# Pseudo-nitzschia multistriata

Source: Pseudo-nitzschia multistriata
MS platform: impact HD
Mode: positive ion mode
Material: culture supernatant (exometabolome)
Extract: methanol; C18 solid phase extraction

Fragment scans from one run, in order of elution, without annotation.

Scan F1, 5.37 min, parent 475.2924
- FAINT [0-5%]: 109.0596 151.0769 173.0479 179.0744 255.1035 388.3379 419.2687 473.1938
- MODERATE [5-20%]: 123.0419 197.0505 308.0977 364.1613
- INTENSE [20-100%]: 251.0256 252.0295 307.0952 363.1590 473.3403

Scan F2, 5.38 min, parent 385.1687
- FAINT [0-5%]: 109.0254 121.0336 123.0056 163.0419 187.0814 191.0723 225.0499 256.1120 283.1371 327.3303 344.1175
- MODERATE [5-20%]: 123.0408 137.0237 137.0605 181.0563 255.1013 382.3878
- INTENSE [20-100%]: 385.1677

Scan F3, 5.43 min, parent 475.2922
- FAINT [0-5%]: 119.0496 121.0648 123.0046 137.0604 147.0782 211.0695 226.0900 237.0873 283.0963 321.1464 387.1821 389.2375 420.2242 431.2756 473.2907
- MODERATE [5-20%]: 123.0438 197.0519 225.0896 252.0330 269.0398 308.0980 364.1653 473.4059
- INTENSE [20-100%]: 251.0257 307.0937 363.1605 473.3396

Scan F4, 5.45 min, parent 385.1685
- FAINT [0-5%]: 121.0619 123.0039 137.0256 138.0247 147.0852 163.0405 179.0763 183.0328 183.0699 197.0924 237.0826 251.1092 383.1968 383.2725 383.3970
- MODERATE [5-20%]: 255.1019 382.3999
- INTENSE [20-100%]: 385.1683

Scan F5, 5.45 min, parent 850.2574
- MODERATE [5-20%]: 167.0230 225.0211 233.0931 281.0345 284.2517 284.9918 297.0622 300.0457 301.0421 309.1110 311.1303 312.2798 339.3107 360.0174 371.1581 372.0893 373.0702 375.0667 430.0808 431.0797 445.1171 446.1158 563.4988 564.5079 847.6595 848.6696
- INTENSE [20-100%]: 223.0399 283.2451 299.0450 311.2795 355.0569 356.0602 357.0551 359.0167 371.0913 429.0842

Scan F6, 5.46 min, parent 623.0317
- FAINT [0-5%]: 287.9281 289.9231 290.9099 349.9524 411.9725 457.9726
- MODERATE [5-20%]: 329.9429 331.9390 351.9433 393.9580 413.9645 415.9661 455.9820 541.0074 563.5019 621.4138
- INTENSE [20-100%]: 475.9873 477.9841 540.0030 558.0136 623.0327

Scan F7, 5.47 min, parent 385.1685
- FAINT [0-5%]: 95.0437 98.9440 101.0183 107.0430 111.0402 121.0258 121.0634 123.0024 123.0430 130.1228 137.0234 137.0613 142.9062 149.0627 163.0775 180.0399 181.0540 326.3298 383.1709 383.2724
- MODERATE [5-20%]: 124.0490 255.0995 370.3050 371.2975 383.3933
- INTENSE [20-100%]: 385.1684

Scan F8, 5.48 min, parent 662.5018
- FAINT [0-5%]: 496.2657 607.3900
- MODERATE [5-20%]: 137.0288 495.2614 551.3227 659.5579 662.5021
- INTENSE [20-100%]: 136.0265

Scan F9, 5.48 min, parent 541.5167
- FAINT [0-5%]: 312.2804
- MODERATE [5-20%]: 255.2120 311.2782
- INTENSE [20-100%]: 283.2458 284.2496

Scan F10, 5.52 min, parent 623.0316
- FAINT [0-5%]: 247.9115 351.9460 352.9319 353.9427 373.9540 478.9795 620.5305
- MODERATE [5-20%]: 287.9298 289.9270 291.9203 331.9400 393.9619 413.9693 415.9641 455.9789 457.9757 475.9911 541.0036 563.4981
- INTENSE [20-100%]: 477.9841 540.0012 558.0147 623.0303

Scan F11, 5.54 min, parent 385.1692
- FAINT [0-5%]: 98.9432 105.0285 111.0496 118.0856 123.0042 137.0190 144.9026 149.0996 179.0422 181.0592 193.0517 195.0714 197.0557 209.0556 228.9649 237.0839 253.0860 255.0997 256.0999 281.1193 371.3044 383.4023
- MODERATE [5-20%]: 123.0438 142.9040 382.3971 383.1693
- INTENSE [20-100%]: 385.1683

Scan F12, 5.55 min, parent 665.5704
- FAINT [0-5%]: 123.0065 156.0148 293.0609 307.1383 311.1308 377.0018 381.1455 383.1256 385.1696 392.9905 408.9903 409.9928 413.0262 414.0224 439.1982 440.1936 496.2662 497.2710 520.0493 532.0549 535.0640 552.3330 553.3316 607.3925 608.3884 609.3888 662.4961 662.5740 663.4517 663.5304 663.5936
- MODERATE [5-20%]: 136.0269 495.2605 534.0552 551.3263
- INTENSE [20-100%]: 665.5696

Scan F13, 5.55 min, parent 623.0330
- FAINT [0-5%]: 204.9490 274.9156 290.9070 457.9807 478.9871 559.0174 602.0238 621.4269
- MODERATE [5-20%]: 289.9258 331.9367 333.9415 351.9458 413.9677 415.9627 541.0054
- INTENSE [20-100%]: 393.9604 455.9793 475.9924 477.9838 540.0020 558.0161 623.0318

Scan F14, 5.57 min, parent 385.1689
- FAINT [0-5%]: 111.0395 121.0242 123.0431 124.0543 179.0362 179.0762 193.0583 195.0706 251.0654 267.1418 383.3966
- MODERATE [5-20%]: 97.0241 98.9431 123.0064 137.0234 237.0874 255.1012 303.2154
- INTENSE [20-100%]: 383.1712 385.1667

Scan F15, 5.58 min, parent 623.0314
- FAINT [0-5%]: 197.0521 287.9347 289.9234 291.9228 373.9518 395.9594 621.4198
- MODERATE [5-20%]: 331.9408 351.9492 353.9421 393.9587 413.9706 415.9633 455.9801 457.9788 475.9853 513.2527 541.0065
- INTENSE [20-100%]: 477.9857 540.0038 558.0135 623.0318

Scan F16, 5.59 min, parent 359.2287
- FAINT [0-5%]: 109.0248 113.0228 125.0623 357.1599
- MODERATE [5-20%]: 135.0827 357.2517
- INTENSE [20-100%]: 359.2287

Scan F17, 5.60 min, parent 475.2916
- FAINT [0-5%]: 137.0207 197.0492 269.0388 325.1049
- MODERATE [5-20%]: 252.0278 308.0990 309.0984 473.3474
- INTENSE [20-100%]: 251.0264 307.0942 363.1598 364.1644

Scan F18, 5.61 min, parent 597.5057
- FAINT [0-5%]: 122.0583 125.0537 181.0555 237.0861 307.0952 323.1345 363.1635 419.2267 595.3754
- INTENSE [20-100%]: 124.0502 597.5051

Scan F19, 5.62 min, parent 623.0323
- FAINT [0-5%]: 269.9176 416.9574 456.9844
- MODERATE [5-20%]: 289.9251 331.9380 351.9488 353.9412 413.9695 415.9600 439.1987 455.9801 457.9769 475.9893 495.2628 541.0054 551.3245
- INTENSE [20-100%]: 393.9603 477.9823 540.0032 558.0148 623.0314

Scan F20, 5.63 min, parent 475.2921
- FAINT [0-5%]: 147.0808 419.2231 473.3442
- MODERATE [5-20%]: 252.0283 308.1002 364.1639
- INTENSE [20-100%]: 251.0258 307.0938 363.1605

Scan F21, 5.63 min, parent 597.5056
- FAINT [0-5%]: 122.0591 125.0533 307.0954 363.1638 429.3132
- INTENSE [20-100%]: 124.0497 597.5051

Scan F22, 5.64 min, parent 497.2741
- FAINT [0-5%]: 123.0044 124.9890 135.0403 138.0263 151.0862 163.0398 164.0458 179.0480 181.0566 193.0598 195.0693 223.0720 226.1922 237.0902 252.0261 253.0813 254.2318 267.0963 279.1435 293.1156 295.1376 309.1566 323.1355 364.1737 442.2140 494.5583 495.3354 495.3959
- MODERATE [5-20%]: 385.1423 495.2403
- INTENSE [20-100%]: 441.2090 497.2738

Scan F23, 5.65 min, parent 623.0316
- FAINT [0-5%]: 287.9349 289.9255 292.9048 333.9322 493.9973 559.0166
- MODERATE [5-20%]: 290.9138 329.9446 331.9388 351.9499 373.9516 395.9596 413.9660 415.9655 457.9762 541.0032 621.4237
- INTENSE [20-100%]: 393.9616 455.9810 475.9855 477.9852 540.0029 558.0157 623.0330

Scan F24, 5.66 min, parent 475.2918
- FAINT [0-5%]: 473.3358
- MODERATE [5-20%]: 252.0299 308.0968 364.1650 419.2273
- INTENSE [20-100%]: 251.0263 307.0940 363.1602

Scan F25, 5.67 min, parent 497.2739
- FAINT [0-5%]: 95.0428 109.0612 123.0051 123.0431 123.0796 124.0471 137.0205 139.0399 170.9844 173.0511 177.0585 179.0762 180.0467 195.0732 197.0560 207.0726 209.0563 221.0884 235.1092 237.0893 249.0897 265.0854 267.1027 279.1061 291.1339 295.1371 325.1430 365.1535 386.1456 494.2654 495.2719 495.4279
- MODERATE [5-20%]: 364.1667 442.2111
- INTENSE [20-100%]: 441.2081 497.2749

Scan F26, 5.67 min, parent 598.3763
- FAINT [0-5%]: 595.3716
- MODERATE [5-20%]: 125.0525 363.1609
- INTENSE [20-100%]: 122.0592 124.0496

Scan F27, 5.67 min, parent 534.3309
- FAINT [0-5%]: 252.0295 365.1607 420.2296 475.2956
- MODERATE [5-20%]: 308.0975 364.1629 497.2770
- INTENSE [20-100%]: 251.0267 307.0936 363.1607 419.2266

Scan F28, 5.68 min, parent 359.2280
- FAINT [0-5%]: 97.0198 123.0426 125.0253 137.0628 151.0453 159.0874 179.0781 209.0532 273.1465 303.0990 357.1292
- MODERATE [5-20%]: 87.9772 122.0575 357.2501
- INTENSE [20-100%]: 359.2298

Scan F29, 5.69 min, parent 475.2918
- FAINT [0-5%]: 174.9868 309.1045
- MODERATE [5-20%]: 252.0295 364.1632 473.3367
- INTENSE [20-100%]: 251.0258 307.0937 308.0981 363.1602

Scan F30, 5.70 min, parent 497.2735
- FAINT [0-5%]: 97.0235 111.0401 207.0674 219.1152 221.0885 223.0765 226.1963 237.0866 249.0897 277.1215 293.1165 307.0970 309.1135 363.1689 443.2231 494.5538
- MODERATE [5-20%]: 137.0267 165.0222 181.0549 193.0541 195.0713 197.0561 253.0876 253.1202 255.1032 265.0867 279.1080 295.1347 296.2410 307.1324 311.1299 442.2070 495.2517 495.4314
- INTENSE [20-100%]: 441.2091 497.2751

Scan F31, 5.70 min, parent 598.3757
- FAINT [0-5%]: 123.0050 209.0538 295.1362 363.1605 595.3502 595.3823
- MODERATE [5-20%]: 125.0541 165.0632 297.2607
- INTENSE [20-100%]: 122.0594 124.0501

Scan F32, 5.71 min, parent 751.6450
- FAINT [0-5%]: 85.0547 88.0691 99.0019 115.0356 124.0481 137.0585 139.0371 179.0401 181.0553 186.0842 197.0864 209.0524 223.0780 238.0922 255.0961 295.1324 311.2816 312.2823 340.3175 341.3248 349.1931 363.1642 369.1878 371.1552 407.1930 427.2039 437.2106 437.2411 495.2661 519.2595 737.5172 748.5392 749.4217 749.5485
- MODERATE [5-20%]: 749.6277
- INTENSE [20-100%]: 751.6459

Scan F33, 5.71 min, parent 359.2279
- FAINT [0-5%]: 105.0298 109.0588 123.0414 133.0677 169.0577
- MODERATE [5-20%]: 357.1427 357.2518
- INTENSE [20-100%]: 359.2289

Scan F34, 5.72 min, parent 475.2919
- FAINT [0-5%]: 113.0204 169.0586 309.0986 365.1716 419.2277
- MODERATE [5-20%]: 123.0047 252.0262 308.0964 364.1642 473.3426
- INTENSE [20-100%]: 251.0264 307.0940 363.1599

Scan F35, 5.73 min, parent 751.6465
- FAINT [0-5%]: 71.0381 88.0692 90.0473 123.0051 123.0423 165.0587 166.0697 195.0739 209.0522 211.0722 235.0738 253.1209 267.0620 279.1003 285.1842 309.1519 311.1276 311.2796 312.2804 337.1427 337.1808 340.3092 357.1427 370.1808 377.1847 378.1817 381.1827 395.1919 409.2254 419.1902 427.2004 541.2786 749.4129 749.5261
- MODERATE [5-20%]: 749.6277
- INTENSE [20-100%]: 751.6467

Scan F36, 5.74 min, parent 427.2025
- FAINT [0-5%]: 124.0494 137.0671 138.9979 141.0583 144.0122 149.0975 155.0370 169.0190 177.0573 179.0419 195.0731 223.0642 237.0897 255.0997 279.1475 347.2362 348.2458 425.2428
- MODERATE [5-20%]: 123.0044 209.0548 235.1089 385.1686
- INTENSE [20-100%]: 142.9045 427.2011

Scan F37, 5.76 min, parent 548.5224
- FAINT [0-5%]: 107.0287 134.0532 178.0861 197.0975 255.1006 307.1378 545.4073
- MODERATE [5-20%]: 123.0034 151.0636 177.0837 196.1002
- INTENSE [20-100%]: 89.0155 133.0504 195.0957

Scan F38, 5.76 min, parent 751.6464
- FAINT [0-5%]: 88.0691 111.0398 123.0049 123.0444 153.0945 165.0831 166.0632 207.0747 215.1236 223.0686 235.1064 251.1020 283.1006 293.1152 309.1142 312.2787 321.1195 377.1653 379.1606 395.1545 397.2067 409.1800 427.2010 428.2100 439.2177 463.2177 467.3627 474.3100 485.3852 608.3938 619.4023 748.5476 749.4233 749.5509 749.6370
- INTENSE [20-100%]: 751.6450

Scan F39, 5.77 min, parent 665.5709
- FAINT [0-5%]: 123.0031 136.0267 179.0728 181.0554 195.0719 197.0520 235.1065 237.0902 251.1052 255.0968 279.0975 293.1181 297.2639 327.0605 329.1905 367.1634 383.1331 403.1940 440.1996 474.3092 531.3782 608.4028 662.3019 662.5798 662.9489 663.3094 663.3909
- MODERATE [5-20%]: 439.1962 496.2589 551.3254 552.3359 607.3936 663.4499 663.5874
- INTENSE [20-100%]: 495.2621 665.5706

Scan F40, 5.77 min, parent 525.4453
- FAINT [0-5%]: 121.0277 122.0583 123.0044 153.0597 197.0512 209.0504 237.0895 522.5897
- MODERATE [5-20%]: 523.2828
- INTENSE [20-100%]: 523.4295 525.4456
